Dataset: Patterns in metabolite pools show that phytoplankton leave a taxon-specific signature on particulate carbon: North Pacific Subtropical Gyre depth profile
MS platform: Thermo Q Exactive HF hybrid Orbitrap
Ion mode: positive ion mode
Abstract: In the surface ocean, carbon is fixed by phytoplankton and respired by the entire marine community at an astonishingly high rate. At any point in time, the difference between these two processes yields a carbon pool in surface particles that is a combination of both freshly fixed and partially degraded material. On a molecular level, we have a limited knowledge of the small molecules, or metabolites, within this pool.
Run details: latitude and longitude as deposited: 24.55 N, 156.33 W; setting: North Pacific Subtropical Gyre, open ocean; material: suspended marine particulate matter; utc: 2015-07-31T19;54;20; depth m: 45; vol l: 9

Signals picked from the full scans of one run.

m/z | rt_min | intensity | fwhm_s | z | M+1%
195.123 | 7.02 | 9.2e4 | 3 | - | -
338.091 | 7.02 | 8.3e4 | 5 | - | -
123.046 | 7.02 | 5.7e4 | 3 | - | -
192.138 | 7.02 | 4.5e4 | 3 | - | -
342.228 | 7.03 | 4.5e4 | 3 | - | -
156.991 | 7.06 | 1.5e5 | 5 | - | -
195.123 | 7.06 | 1.3e5 | 1 | - | -
261.110 | 7.06 | 8.0e4 | 3 | - | -
298.157 | 7.06 | 5.7e4 | 3 | - | -
239.128 | 7.06 | 6.6e4 | 4 | - | -
183.140 | 7.06 | 4.1e4 | 2 | - | -
456.275 | 7.08 | 2.9e5 | 3 | 1 | 31
292.191 | 7.08 | 6.9e4 | 3 | - | -
123.046 | 7.08 | 7.0e4 | 4 | - | -
99.045 | 7.09 | 2.0e5 | 1 | - | -
115.039 | 7.09 | 1.6e5 | 2 | - | -
181.102 | 7.09 | 8.4e4 | 2 | - | -
102.055 | 7.09 | 6.8e4 | 2 | - | -
104.071 | 7.09 | 4.6e4 | 2 | - | -
183.140 | 7.09 | 4.4e4 | 2 | - | -
111.044 | 7.10 | 6.4e5 | 1 | - | -
95.050 | 7.10 | 6.3e5 | 4 | - | -
141.047 | 7.10 | 4.4e5 | 1 | 1 | 12
129.055 | 7.10 | 3.4e5 | 2 | - | -
195.123 | 7.10 | 2.6e5 | 2 | 1 | 8
123.056 | 7.10 | 2.3e5 | 1 | - | -
110.060 | 7.10 | 2.2e5 | 1 | - | -
96.045 | 7.10 | 2.1e5 | 1 | - | -
126.055 | 7.10 | 2.0e5 | 1 | - | -
113.024 | 7.10 | 1.7e5 | 1 | - | -
113.060 | 7.10 | 1.6e5 | 1 | - | -
130.086 | 7.10 | 1.3e5 | 1 | - | -
124.040 | 7.10 | 9.8e4 | 1 | 1 | 13
168.066 | 7.10 | 9.6e4 | 2 | - | -
98.061 | 7.10 | 9.0e4 | 1 | - | -
112.076 | 7.10 | 7.9e4 | 2 | - | -
128.071 | 7.10 | 6.8e4 | 1 | - | -
183.989 | 7.10 | 6.6e4 | 69 | - | -
114.055 | 7.10 | 5.8e4 | 1 | - | -
125.071 | 7.10 | 5.1e4 | 2 | - | -
125.060 | 7.10 | 4.9e4 | 2 | - | -
419.207 | 7.10 | 4.9e4 | 3 | - | -
140.071 | 7.10 | 4.7e4 | 4 | - | -
139.075 | 7.10 | 4.2e4 | 2 | - | -
177.055 | 7.10 | 4.2e4 | 2 | - | -
143.070 | 7.10 | 4.1e4 | 3 | - | -
138.055 | 7.10 | 3.9e4 | 1 | - | -
148.106 | 7.13 | 7.0e4 | 3 | - | -
223.138 | 7.13 | 6.2e4 | 3 | - | -
225.055 | 7.13 | 4.3e4 | 3 | - | -
111.044 | 7.14 | 2.7e5 | 1 | - | -
99.045 | 7.14 | 1.4e5 | 1 | - | -
115.039 | 7.14 | 9.9e4 | 3 | - | -
126.055 | 7.14 | 7.3e4 | 1 | - | -
113.024 | 7.14 | 6.7e4 | 2 | - | -
231.116 | 7.14 | 4.5e4 | 1 | - | -
156.984 | 7.14 | 7.0e4 | 340 | - | -
316.227 | 7.14 | 5.4e4 | 3 | - | -
195.123 | 7.17 | 9.5e4 | 2 | - | -
318.264 | 7.17 | 9.0e4 | 2 | 1 | 14
637.309 | 7.18 | 4.0e4 | 3 | 1 | 33
453.344 | 7.19 | 7.0e4 | 3 | 2 | 49
195.123 | 7.20 | 9.6e4 | 3 | - | -
212.165 | 7.21 | 2.5e5 | 3 | 1 | 14
230.175 | 7.21 | 2.4e5 | 3 | 1 | 11
275.233 | 7.21 | 6.4e4 | 3 | - | -
252.157 | 7.21 | 4.6e4 | 3 | - | -
111.021 | 7.22 | 2.8e5 | 8 | - | -
123.046 | 7.23 | 6.3e4 | 4 | - | -
209.060 | 7.23 | 5.3e4 | 3 | - | -
412.291 | 7.23 | 4.4e4 | 10 | 1 | 24
195.123 | 7.23 | 1.3e5 | 3 | - | -
231.116 | 7.23 | 4.3e4 | 2 | - | -
181.122 | 7.23 | 4.2e4 | 6 | - | -
156.991 | 7.25 | 1.4e5 | 8 | - | -
419.207 | 7.25 | 8.0e4 | 3 | 1 | 23
188.564 | 7.26 | 1.3e5 | 6 | - | -
103.032 | 7.26 | 5.7e4 | 231 | - | -
401.196 | 7.26 | 5.7e4 | 3 | 1 | 25
436.234 | 7.26 | 3.9e4 | 3 | - | -
188.564 | 7.27 | 1.7e5 | 7 | - | -
603.282 | 7.29 | 6.3e4 | 3 | 1 | 34
141.047 | 7.30 | 2.1e5 | 3 | - | -
123.046 | 7.30 | 6.6e4 | 4 | - | -
126.055 | 7.30 | 5.8e4 | 3 | - | -
168.066 | 7.30 | 5.4e4 | 3 | - | -
274.090 | 7.30 | 4.5e4 | 15 | - | -
156.991 | 7.31 | 1.4e5 | 5 | - | -
216.096 | 7.31 | 6.6e4 | 24 | - | -
127.039 | 7.32 | 4.4e5 | 2 | - | -
111.021 | 7.32 | 3.1e5 | 18 | - | -
421.222 | 7.32 | 1.3e5 | 3 | 1 | 22
111.044 | 7.32 | 1.3e5 | 1 | - | -
195.123 | 7.32 | 1.3e5 | 4 | - | -
129.055 | 7.32 | 1.1e5 | 1 | - | -
115.039 | 7.32 | 1.0e5 | 3 | - | -
342.264 | 7.32 | 1.0e5 | 3 | 1 | 20
403.212 | 7.32 | 6.6e4 | 3 | 1 | 34
99.045 | 7.32 | 6.5e4 | 1 | - | -
315.265 | 7.33 | 9.0e4 | 3 | 1 | 18
195.123 | 7.34 | 1.2e5 | 2 | - | -
157.029 | 7.34 | 6.7e4 | 272 | - | -
191.107 | 7.35 | 4.3e4 | 4 | - | -
123.046 | 7.35 | 7.2e4 | 4 | - | -
156.991 | 7.37 | 1.4e5 | 4 | - | -
323.186 | 7.37 | 6.4e4 | 3 | - | -
539.286 | 7.38 | 9.1e4 | 3 | 1 | 32
216.196 | 7.38 | 7.6e4 | 3 | - | -
584.344 | 7.38 | 6.2e4 | 3 | 1 | 28
556.313 | 7.38 | 4.0e4 | 3 | - | -
111.044 | 7.38 | 3.4e5 | 1 | - | -
99.045 | 7.38 | 1.9e5 | 1 | - | -
195.123 | 7.38 | 1.8e5 | 1 | - | -
129.055 | 7.38 | 1.6e5 | 3 | - | -
113.060 | 7.38 | 1.5e5 | 1 | - | -
126.055 | 7.38 | 1.1e5 | 1 | - | -
96.045 | 7.38 | 9.5e4 | 1 | - | -
115.039 | 7.38 | 9.0e4 | 2 | - | -
110.061 | 7.38 | 7.8e4 | 1 | - | -
113.024 | 7.38 | 7.0e4 | 1 | - | -
168.066 | 7.38 | 6.8e4 | 1 | - | -
231.116 | 7.38 | 6.1e4 | 2 | - | -
118.069 | 7.38 | 5.0e4 | 4 | - | -
328.106 | 7.39 | 1.0e5 | 3 | - | -
190.050 | 7.39 | 9.2e4 | 4 | - | -
561.268 | 7.39 | 6.2e4 | 4 | 1 | 34
344.244 | 7.39 | 4.0e4 | 3 | - | -
149.024 | 7.40 | 6.4e5 | 4 | 1 | 7
223.097 | 7.40 | 1.9e5 | 3 | 1 | 12
188.564 | 7.40 | 1.3e5 | 4 | - | -
123.046 | 7.41 | 7.2e4 | 2 | - | -
500.380 | 7.42 | 7.9e4 | 6 | 1 | 30
185.154 | 7.42 | 3.9e4 | 3 | - | -
225.015 | 7.43 | 3.9e4 | 4 | - | -
156.991 | 7.44 | 1.5e5 | 4 | - | -
406.223 | 7.44 | 4.6e4 | 3 | - | -
216.096 | 7.44 | 5.3e4 | 20 | - | -
118.069 | 7.44 | 4.7e4 | 2 | - | -
111.044 | 7.46 | 2.4e5 | 1 | - | -
129.055 | 7.46 | 2.0e5 | 3 | - | -
195.123 | 7.46 | 2.0e5 | 5 | 1 | 9
99.045 | 7.46 | 1.3e5 | 1 | - | -
115.039 | 7.46 | 1.1e5 | 1 | - | -
110.060 | 7.46 | 9.1e4 | 1 | - | -
126.055 | 7.46 | 9.1e4 | 1 | - | -
96.045 | 7.46 | 8.4e4 | 1 | - | -
231.116 | 7.46 | 7.6e4 | 2 | - | -
113.024 | 7.46 | 7.4e4 | 1 | - | -
143.034 | 7.46 | 5.9e4 | 2 | - | -
183.140 | 7.46 | 5.7e4 | 5 | - | -
112.040 | 7.46 | 5.6e4 | 1 | - | -
104.071 | 7.46 | 4.2e4 | 2 | - | -
316.227 | 7.46 | 1.3e5 | 3 | 1 | 24
123.046 | 7.48 | 6.5e4 | 5 | - | -
104.031 | 7.48 | 1.7e5 | 406 | - | -
199.566 | 7.49 | 1.4e5 | 6 | 2 | 12
201.131 | 7.49 | 6.1e4 | 8 | - | -
260.114 | 7.49 | 5.4e4 | 6 | - | -
118.069 | 7.49 | 4.9e4 | 10 | - | -
220.079 | 7.50 | 1.7e5 | 6 | - | -
207.552 | 7.50 | 5.6e4 | 6 | - | -
286.157 | 7.51 | 8.0e4 | 3 | - | -
123.046 | 7.52 | 6.7e4 | 2 | - | -
111.044 | 7.54 | 2.8e5 | 1 | - | -
99.045 | 7.54 | 1.6e5 | 1 | - | -
195.123 | 7.54 | 1.5e5 | 8 | 1 | 10
129.055 | 7.54 | 1.1e5 | 1 | - | -
115.039 | 7.54 | 8.7e4 | 3 | - | -
126.055 | 7.54 | 8.6e4 | 2 | - | -
113.024 | 7.54 | 6.3e4 | 1 | - | -
156.991 | 7.55 | 1.5e5 | 3 | - | -
145.035 | 7.56 | 2.2e5 | 434 | - | -
484.270 | 7.57 | 1.6e5 | 3 | 1 | 31
353.196 | 7.57 | 4.6e4 | 3 | - | -
370.223 | 7.57 | 4.3e4 | 3 | - | -
398.254 | 7.57 | 6.5e4 | 3 | - | -
335.186 | 7.57 | 4.6e4 | 4 | - | -
111.021 | 7.58 | 2.9e5 | 8 | - | -
568.297 | 7.59 | 6.3e5 | 3 | 1 | 28
573.252 | 7.59 | 3.7e5 | 3 | 1 | 25
551.271 | 7.59 | 1.6e5 | 3 | 1 | 27
596.328 | 7.59 | 4.7e4 | 3 | 1 | 34
123.046 | 7.61 | 7.4e4 | 9 | - | -
198.185 | 7.66 | 2.4e5 | 4 | 1 | 12
231.116 | 7.66 | 6.4e4 | 1 | - | -
126.055 | 7.66 | 3.9e4 | 2 | - | -
123.049 | 7.67 | 4.6e5 | 146 | - | -
111.021 | 7.67 | 2.1e5 | 2 | - | -
195.123 | 7.67 | 1.4e5 | 4 | - | -
141.047 | 7.67 | 1.2e5 | 1 | - | -
115.039 | 7.67 | 5.1e4 | 4 | - | -
417.228 | 7.68 | 4.7e5 | 3 | 1 | 26
353.211 | 7.68 | 1.3e5 | 3 | 1 | 29
371.222 | 7.68 | 1.2e5 | 3 | 1 | 23
399.217 | 7.68 | 9.4e4 | 3 | 1 | 24
269.118 | 7.68 | 5.6e4 | 3 | 2 | 34
195.123 | 7.69 | 1.7e5 | 3 | - | -
127.039 | 7.70 | 4.1e5 | 2 | - | -
188.564 | 7.70 | 1.6e5 | 15 | - | -
111.044 | 7.70 | 1.5e5 | 1 | - | -
129.055 | 7.70 | 7.5e4 | 3 | - | -
99.045 | 7.70 | 6.9e4 | 2 | - | -
183.140 | 7.70 | 6.3e4 | 6 | - | -
302.233 | 7.71 | 8.6e4 | 3 | 1 | 17
123.046 | 7.71 | 7.1e4 | 2 | - | -
209.077 | 7.72 | 9.9e4 | 2 | - | -
316.227 | 7.72 | 1.7e5 | 3 | 1 | 18
370.067 | 7.73 | 6.9e4 | 4 | 1 | 17
278.027 | 7.74 | 3.1e5 | 4 | 1 | 10
319.054 | 7.74 | 2.3e5 | 4 | 1 | 13
294.000 | 7.74 | 1.7e5 | 4 | 1 | 9
195.550 | 7.74 | 9.0e4 | 4 | - | -
282.076 | 7.74 | 7.1e4 | 3 | 2 | 27
216.096 | 7.74 | 5.4e4 | 8 | - | -
360.118 | 7.74 | 4.4e4 | 2 | 2 | 47
274.090 | 7.74 | 4.3e5 | 3 | 2 | 25
180.073 | 7.74 | 1.8e5 | 4 | 2 | 13
450.249 | 7.74 | 1.6e5 | 3 | 1 | 27
167.549 | 7.74 | 1.4e5 | 4 | 2 | 21
189.060 | 7.74 | 1.2e5 | 4 | 2 | 17
339.069 | 7.74 | 1.1e5 | 4 | 1 | 17
195.123 | 7.74 | 9.5e4 | 1 | - | -
415.212 | 7.74 | 7.5e4 | 3 | 1 | 26
195.051 | 7.74 | 6.6e4 | 3 | - | -
190.058 | 7.74 | 5.6e4 | 3 | - | -
455.205 | 7.74 | 4.7e4 | 3 | - | -
262.050 | 7.74 | 4.4e4 | 4 | - | -
433.223 | 7.75 | 1.5e5 | 3 | 1 | 27
382.244 | 7.75 | 6.0e4 | 13 | 1 | 21
478.281 | 7.75 | 4.3e4 | 3 | - | -
361.165 | 7.75 | 4.6e4 | 3 | - | -
176.554 | 7.75 | 4.6e4 | 4 | - | -
289.144 | 7.76 | 1.3e5 | 3 | 1 | 19
123.046 | 7.77 | 6.9e4 | 3 | - | -
195.123 | 7.78 | 1.1e5 | 4 | - | -
185.154 | 7.78 | 4.9e4 | 3 | - | -
167.143 | 7.78 | 3.9e4 | 3 | - | -
323.186 | 7.78 | 3.9e4 | 3 | - | -
589.303 | 7.79 | 1.7e5 | 3 | 1 | 36
156.991 | 7.79 | 1.3e5 | 3 | - | -
304.176 | 7.81 | 3.9e5 | 3 | 1 | 14
332.207 | 7.81 | 1.9e5 | 3 | 1 | 18
293.157 | 7.81 | 1.8e5 | 3 | 1 | 15
113.060 | 7.81 | 4.1e5 | 3 | 1 | 5
287.149 | 7.81 | 8.7e4 | 3 | - | -
216.096 | 7.81 | 5.2e4 | 8 | - | -
156.991 | 7.83 | 1.3e5 | 3 | - | -
406.223 | 7.84 | 4.6e4 | 3 | - | -
225.055 | 7.85 | 9.2e4 | 3 | 1 | 19
129.055 | 7.85 | 3.8e5 | 4 | - | -
141.047 | 7.85 | 3.5e5 | 1 | - | -
99.045 | 7.85 | 3.1e5 | 1 | - | -
168.066 | 7.85 | 2.0e5 | 2 | - | -
126.055 | 7.85 | 1.9e5 | 1 | - | -
195.123 | 7.85 | 1.8e5 | 3 | 1 | 13
123.056 | 7.85 | 1.4e5 | 1 | - | -
110.060 | 7.85 | 1.3e5 | 1 | - | -
96.045 | 7.85 | 1.0e5 | 1 | - | -
186.076 | 7.85 | 5.9e4 | 1 | - | -
98.061 | 7.85 | 5.8e4 | 1 | - | -
143.070 | 7.85 | 4.1e4 | 1 | - | -
111.021 | 7.86 | 2.9e5 | 11 | - | -
123.046 | 7.87 | 6.4e4 | 2 | - | -
111.044 | 7.88 | 6.1e5 | 1 | - | -
99.045 | 7.88 | 3.6e5 | 2 | - | -
113.060 | 7.88 | 2.4e5 | 1 | - | -
141.047 | 7.88 | 2.1e5 | 1 | - | -
126.055 | 7.88 | 1.8e5 | 1 | - | -
110.060 | 7.88 | 1.8e5 | 1 | - | -
195.123 | 7.88 | 1.4e5 | 2 | - | -
113.024 | 7.88 | 1.2e5 | 1 | - | -
96.045 | 7.88 | 1.2e5 | 1 | - | -
130.087 | 7.88 | 1.2e5 | 1 | - | -
98.061 | 7.88 | 6.5e4 | 1 | - | -
145.050 | 7.88 | 6.5e4 | 1 | - | -
128.071 | 7.88 | 6.1e4 | 1 | - | -
125.060 | 7.88 | 5.6e4 | 2 | - | -
112.076 | 7.88 | 5.1e4 | 3 | - | -
433.223 | 7.89 | 8.9e4 | 3 | 1 | 25
123.046 | 7.90 | 7.9e4 | 7 | - | -
255.159 | 7.91 | 4.4e5 | 3 | 1 | 12
314.233 | 7.91 | 9.2e4 | 3 | 1 | 22
272.186 | 7.91 | 7.1e4 | 3 | - | -
300.217 | 7.91 | 1.0e5 | 3 | 1 | 15
143.011 | 7.91 | 8.8e4 | 353 | - | -
322.243 | 7.91 | 7.1e4 | 4 | - | -
195.138 | 7.91 | 4.4e4 | 4 | - | -
317.211 | 7.92 | 4.6e4 | 4 | - | -
375.291 | 7.92 | 4.0e4 | 4 | - | -
331.175 | 7.93 | 4.9e4 | 3 | - | -
348.202 | 7.93 | 4.3e5 | 3 | 1 | 15
353.157 | 7.93 | 4.2e5 | 3 | 1 | 18
289.249 | 7.93 | 3.4e5 | 3 | 1 | 15
266.173 | 7.93 | 2.7e5 | 3 | 1 | 12
198.185 | 7.93 | 2.1e5 | 4 | 1 | 12
250.199 | 7.93 | 1.0e5 | 3 | 1 | 13
376.233 | 7.93 | 9.6e4 | 3 | 1 | 14
180.175 | 7.93 | 6.7e4 | 3 | - | -
245.175 | 7.93 | 4.5e4 | 2 | - | -
470.333 | 7.94 | 7.4e4 | 6 | 1 | 30
358.175 | 7.95 | 5.7e4 | 3 | - | -
231.159 | 7.97 | 4.6e4 | 3 | - | -
127.039 | 7.98 | 2.0e5 | 2 | - | -
141.047 | 7.98 | 1.0e5 | 2 | - | -
231.116 | 7.98 | 4.0e4 | 2 | - | -
156.991 | 7.99 | 1.3e5 | 2 | - | -
102.533 | 8.00 | 1.1e5 | 380 | - | -
177.055 | 8.01 | 1.3e5 | 5 | 1 | 11
190.050 | 8.01 | 6.3e4 | 6 | - | -
223.097 | 8.01 | 1.1e5 | 6 | 1 | 14
111.021 | 8.02 | 3.0e5 | 9 | - | -
156.991 | 8.02 | 1.3e5 | 2 | - | -
156.991 | 8.05 | 1.2e5 | 4 | - | -
219.187 | 8.06 | 1.0e5 | 3 | 1 | 18
433.223 | 8.08 | 6.2e5 | 3 | 1 | 26
450.249 | 8.08 | 2.6e5 | 3 | 1 | 30
301.180 | 8.08 | 9.4e4 | 3 | 1 | 21
393.191 | 8.08 | 8.3e4 | 3 | - | -
331.191 | 8.08 | 6.4e4 | 3 | 1 | 23
434.218 | 8.08 | 4.4e4 | 3 | - | -
111.044 | 8.09 | 2.3e5 | 2 | - | -
113.060 | 8.09 | 2.0e5 | 1 | - | -
141.047 | 8.09 | 1.9e5 | 1 | - | -
195.123 | 8.09 | 1.8e5 | 45 | - | -
99.045 | 8.09 | 1.5e5 | 2 | - | -
126.055 | 8.09 | 1.1e5 | 2 | - | -
110.060 | 8.09 | 1.1e5 | 1 | - | -
297.628 | 8.09 | 1.1e5 | 3 | 2 | 29
96.045 | 8.09 | 1.0e5 | 1 | - | -
311.186 | 8.09 | 9.7e4 | 3 | 1 | 18
115.039 | 8.09 | 6.4e4 | 3 | - | -
231.116 | 8.09 | 5.7e4 | 2 | - | -
113.024 | 8.09 | 5.7e4 | 1 | - | -
98.061 | 8.09 | 4.8e4 | 1 | - | -
179.107 | 8.09 | 4.3e4 | 37 | - | -
347.149 | 8.12 | 5.2e4 | 3 | - | -
156.991 | 8.14 | 1.4e5 | 3 | - | -
123.046 | 8.15 | 8.0e4 | 3 | - | -
131.035 | 8.15 | 4.1e4 | 7 | - | -
113.060 | 8.17 | 2.3e5 | 2 | - | -
129.055 | 8.17 | 2.2e5 | 2 | - | -
110.060 | 8.17 | 2.1e5 | 2 | - | -
141.047 | 8.17 | 1.9e5 | 2 | 1 | 16
99.045 | 8.17 | 1.5e5 | 2 | - | -
116.053 | 8.17 | 1.4e5 | 2 | - | -
113.024 | 8.17 | 1.4e5 | 2 | - | -
126.055 | 8.17 | 1.3e5 | 2 | - | -
96.045 | 8.17 | 1.2e5 | 2 | - | -
112.040 | 8.17 | 8.9e4 | 2 | - | -
109.029 | 8.17 | 8.5e4 | 3 | - | -
115.039 | 8.17 | 7.9e4 | 4 | - | -
168.066 | 8.17 | 6.1e4 | 2 | - | -
98.061 | 8.17 | 5.5e4 | 2 | - | -
112.076 | 8.17 | 5.0e4 | 2 | - | -
125.060 | 8.17 | 4.9e4 | 2 | - | -
172.115 | 8.17 | 4.4e4 | 2 | - | -
346.296 | 8.18 | 7.0e4 | 3 | 1 | 18
226.200 | 8.18 | 5.3e4 | 20 | - | -
331.248 | 8.19 | 4.4e4 | 3 | - | -
255.159 | 8.19 | 4.2e4 | 3 | - | -
183.140 | 8.20 | 8.5e4 | 17 | - | -
127.039 | 8.21 | 4.1e5 | 2 | - | -
223.163 | 8.21 | 1.4e5 | 29 | - | -
156.991 | 8.21 | 1.3e5 | 2 | - | -
231.116 | 8.21 | 4.8e4 | 1 | - | -
417.228 | 8.22 | 4.0e4 | 3 | - | -
277.107 | 8.23 | 3.0e5 | 3 | 1 | 14
347.186 | 8.23 | 8.2e4 | 3 | 1 | 25
156.991 | 8.24 | 1.4e5 | 8 | - | -
260.555 | 8.25 | 1.4e5 | 3 | 2 | 20
123.046 | 8.25 | 7.6e4 | 6 | - | -
225.196 | 8.26 | 4.1e5 | 21 | - | -
281.117 | 8.26 | 8.3e4 | 3 | 1 | 17
111.021 | 8.27 | 2.8e5 | 15 | - | -
433.223 | 8.29 | 6.1e4 | 6 | 1 | 26
262.055 | 8.29 | 5.0e4 | 2 | - | -
258.243 | 8.29 | 4.8e4 | 3 | - | -
415.233 | 8.29 | 4.3e4 | 2 | - | -
123.046 | 8.30 | 7.3e4 | 6 | - | -
111.021 | 8.31 | 2.9e5 | 1 | - | -
118.069 | 8.35 | 4.7e4 | 39 | - | -
127.039 | 8.36 | 4.5e5 | 1 | - | -
141.047 | 8.36 | 3.7e5 | 1 | - | -
127.050 | 8.36 | 1.7e5 | 2 | - | -
111.044 | 8.36 | 1.4e5 | 2 | - | -
126.055 | 8.36 | 1.3e5 | 2 | - | -
110.060 | 8.36 | 6.3e4 | 1 | - | -
200.008 | 8.36 | 6.0e4 | 366 | - | -
99.045 | 8.36 | 5.6e4 | 1 | - | -
111.021 | 8.37 | 2.9e5 | 7 | - | -
198.011 | 8.39 | 1.7e5 | 406 | - | -
156.991 | 8.39 | 1.3e5 | 6 | - | -
415.233 | 8.41 | 7.4e4 | 3 | 1 | 27
217.122 | 8.41 | 6.6e4 | 3 | - | -
238.597 | 8.41 | 6.3e4 | 3 | 2 | 20
235.133 | 8.41 | 5.3e4 | 3 | - | -
433.244 | 8.41 | 4.1e4 | 2 | - | -
228.196 | 8.42 | 4.5e5 | 8 | - | -
315.159 | 8.42 | 3.3e5 | 3 | 1 | 18
367.212 | 8.42 | 4.6e4 | 3 | - | -
